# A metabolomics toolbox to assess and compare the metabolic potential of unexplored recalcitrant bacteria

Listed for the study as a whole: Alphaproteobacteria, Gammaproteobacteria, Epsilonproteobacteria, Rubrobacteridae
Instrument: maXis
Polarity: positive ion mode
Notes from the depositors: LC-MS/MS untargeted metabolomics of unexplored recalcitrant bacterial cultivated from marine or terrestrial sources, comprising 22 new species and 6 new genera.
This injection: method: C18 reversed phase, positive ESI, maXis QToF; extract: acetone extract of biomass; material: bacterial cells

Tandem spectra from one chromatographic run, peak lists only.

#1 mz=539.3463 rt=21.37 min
 ProductMz         RA
   90.9763          1
  129.9878          1
  200.9527          1
  226.9510          1
  265.9625          2
  311.2934          2
  312.2980          1
  508.3291          1
  539.3465        100

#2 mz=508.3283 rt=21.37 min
 ProductMz         RA
  311.2951          1
  337.3077          1
  508.3283        100

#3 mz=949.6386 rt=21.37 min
 ProductMz         RA
   90.9769          1
  226.9510          1
  639.3538          1
  947.6337          1
  949.6417        100

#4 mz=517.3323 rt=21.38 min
 ProductMz         RA
  311.2950          2
  312.2971          1
  486.3150          1
  514.9885          2
  515.3191          1
  515.6569          1
  517.3333        100

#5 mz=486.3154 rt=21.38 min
 ProductMz         RA
  226.9520          2
  486.3152        100

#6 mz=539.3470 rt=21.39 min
 ProductMz         RA
   90.9768          1
  129.9876          1
  200.9516          1
  226.9515          1
  265.9620          1
  311.2951          2
  312.2971          1
  508.3284          2
  508.8316          1
  539.3466        100

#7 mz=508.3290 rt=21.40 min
 ProductMz         RA
  337.3099          1
  508.3279        100

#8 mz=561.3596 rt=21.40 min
 ProductMz         RA
  311.2936          2
  530.3421          3
  530.8451          1
  561.3597        100

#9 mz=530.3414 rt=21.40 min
 ProductMz         RA
  311.2935          1
  530.3408        100

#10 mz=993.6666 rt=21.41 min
 ProductMz         RA
   90.9763          1
  226.9521          2
  683.3766          2
  993.6656        100

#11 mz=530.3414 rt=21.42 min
 ProductMz         RA
  311.2942          1
  337.3088          1
  530.3408        100

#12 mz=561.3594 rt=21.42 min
 ProductMz         RA
  311.2942          2
  312.2961          1
  530.3419          4
  530.8419          1
  561.3596        100

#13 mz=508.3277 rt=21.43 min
 ProductMz         RA
  507.3277          4
  508.3280        100

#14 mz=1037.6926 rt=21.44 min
 ProductMz         RA
   90.9764          3
  226.9513          3
  727.4041          3
 1035.6885          3
 1037.6931        100

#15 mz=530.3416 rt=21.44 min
 ProductMz         RA
  337.3085          2
  530.3411        100

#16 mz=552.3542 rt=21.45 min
 ProductMz         RA
  311.2930          1
  337.3112          1
  529.3284          2
  529.6626          1
  552.3546        100

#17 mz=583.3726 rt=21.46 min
 ProductMz         RA
  226.9523          1
  242.9250          1
  311.2944          2
  312.2990          1
  552.3553          6
  552.8562          4
  583.3730        100

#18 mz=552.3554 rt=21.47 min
 ProductMz         RA
  337.3098          1
  338.3136          1
  529.6608          1
  549.8494          1
  552.3547        100

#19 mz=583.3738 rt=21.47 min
 ProductMz         RA
   90.9762          1
  226.9518          1
  242.9259          2
  311.2941          2
  552.3556          8
  552.8554          3
  583.3734        100

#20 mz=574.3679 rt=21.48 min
 ProductMz         RA
  265.9622          2
  571.8640         12
  572.3643          7
  572.8676          2
  574.3674        100

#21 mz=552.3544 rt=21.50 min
 ProductMz         RA
  337.3105          1
  549.8495          3
  550.3528          2
  552.3545        100

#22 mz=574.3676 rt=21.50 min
 ProductMz         RA
  226.9508          1
  265.9617          2
  337.3099          2
  571.8644          7
  572.3659          3
  574.3676        100

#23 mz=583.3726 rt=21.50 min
 ProductMz         RA
  226.9520          1
  242.9260          2
  311.2941          2
  549.8508          1
  552.3547          9
  552.8559          3
  558.6783          2
  559.0145          1
  583.3735        100

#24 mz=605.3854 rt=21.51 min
 ProductMz         RA
   90.9765          5
  129.9879          4
  226.9517          7
  265.9622         11
  311.2928          2
  571.8638          2
  574.3678         13
  574.8690          4
  605.3854        100

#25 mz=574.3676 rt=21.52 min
 ProductMz         RA
  265.9621          1
  337.3095          1
  571.8651          3
  572.3669          3
  574.3675        100

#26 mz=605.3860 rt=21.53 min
 ProductMz         RA
   85.9970          2
   90.9766          4
  129.9869          3
  158.9641          2
  226.9518          5
  265.9629         12
  311.2935          2
  574.3683         13
  574.8708          4
  605.3854        100

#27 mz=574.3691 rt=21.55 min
 ProductMz         RA
  129.9881          1
  265.9627          2
  337.3067          1
  571.8652          2
  572.3621          1
  574.3675        100

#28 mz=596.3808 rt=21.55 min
 ProductMz         RA
   90.9763          2
  226.9512          3
  593.8789          4
  596.3812        100

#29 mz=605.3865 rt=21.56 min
 ProductMz         RA
   85.9973          3
   90.9766          8
  129.9877          5
  226.9519          7
  265.9621         17
  574.3674          9
  574.8698          7
  605.3864        100

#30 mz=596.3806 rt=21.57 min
 ProductMz         RA
  226.9508          2
  337.3098          2
  573.3549          3
  573.6895          2
  596.3801        100

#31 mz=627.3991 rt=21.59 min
 ProductMz         RA
  226.9513          4
  596.3795         16
  596.8827          8
  627.3987        100

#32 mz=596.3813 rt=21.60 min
 ProductMz         RA
  226.9503          3
  337.3115          2
  573.3576          2
  573.6900          3
  596.3802        100

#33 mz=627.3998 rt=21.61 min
 ProductMz         RA
  596.3820         13
  596.8856          5
  627.4001        100

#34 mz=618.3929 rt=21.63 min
 ProductMz         RA
  226.9513          6
  618.3939        100

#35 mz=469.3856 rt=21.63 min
 ProductMz         RA
   85.9976          6
   90.9760          7
  129.9872         20
  197.9744         12
  226.9517          6
  265.9613         16
  469.3856        100

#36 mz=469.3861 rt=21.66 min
 ProductMz         RA
  129.9869         14
  197.9738          8
  226.9501          6
  265.9620         12
  469.3853        100

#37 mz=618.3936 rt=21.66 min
 ProductMz         RA
  226.9508          5
  616.3942          9
  618.3933        100

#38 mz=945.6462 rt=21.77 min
 ProductMz         RA
  226.9504          4
  362.9274          4
  945.6459        100

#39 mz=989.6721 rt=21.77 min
 ProductMz         RA
  989.6712        100

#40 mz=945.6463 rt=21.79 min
 ProductMz         RA
   90.9766          4
  226.9504          4
  945.6464        100

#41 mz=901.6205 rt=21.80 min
 ProductMz         RA
   90.9765          4
  226.9512          5
  901.6205        100

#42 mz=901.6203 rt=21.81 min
 ProductMz         RA
  226.9517          4
  901.6208        100

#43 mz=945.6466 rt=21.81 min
 ProductMz         RA
   90.9763          4
  129.9881          4
  158.9646          4
  226.9513          6
  265.9633          4
  945.6441        100

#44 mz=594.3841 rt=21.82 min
 ProductMz         RA
  594.3824        100

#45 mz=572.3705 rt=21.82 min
 ProductMz         RA
  570.7150          9
  572.3694        100

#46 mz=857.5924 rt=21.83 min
 ProductMz         RA
   90.9761          6
  226.9518          7
  441.2971          6
  857.5925        100

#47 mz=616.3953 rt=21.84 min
 ProductMz         RA
  615.3884          3
  615.4802          4
  616.3958        100
  616.4819          3

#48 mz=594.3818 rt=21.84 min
 ProductMz         RA
  594.3826        100

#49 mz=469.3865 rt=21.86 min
 ProductMz         RA
   85.9975          4
   90.9760          4
  129.9878         14
  158.9640          5
  197.9748          7
  226.9517          5
  265.9630         12
  469.3858        100

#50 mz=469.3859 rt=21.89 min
 ProductMz         RA
   85.9974          4
   90.9767          8
  129.9876         19
  158.9637          3
  197.9742         11
  226.9518          6
  265.9621         18
  469.3856        100

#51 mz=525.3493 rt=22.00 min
 ProductMz         RA
  457.3629        100
  458.3660         30
  459.3710          5

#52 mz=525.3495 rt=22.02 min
 ProductMz         RA
  457.3625        100
  458.3648         26
  459.3689          4

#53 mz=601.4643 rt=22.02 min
 ProductMz         RA
  601.3896         87
  601.4630        100
  601.8937         57

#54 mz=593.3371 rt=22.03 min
 ProductMz         RA
  457.3618        100
  458.3658         32
  459.3693          5

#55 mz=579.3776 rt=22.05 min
 ProductMz         RA
  579.3773        100

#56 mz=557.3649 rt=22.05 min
 ProductMz         RA
  557.3648        100
  557.4380          3

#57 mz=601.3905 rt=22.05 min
 ProductMz         RA
   90.9762          3
  226.9511          5
  601.3903        100

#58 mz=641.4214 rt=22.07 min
 ProductMz         RA
  226.9528          3
  265.9612          2
  309.2785          2
  639.4048          3
  641.4210        100

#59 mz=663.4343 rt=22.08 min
 ProductMz         RA
  226.9521          2
  457.3607          3
  597.3978          3
  663.4340        100

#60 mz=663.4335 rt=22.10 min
 ProductMz         RA
   90.9769          2
  226.9506          3
  663.4343        100
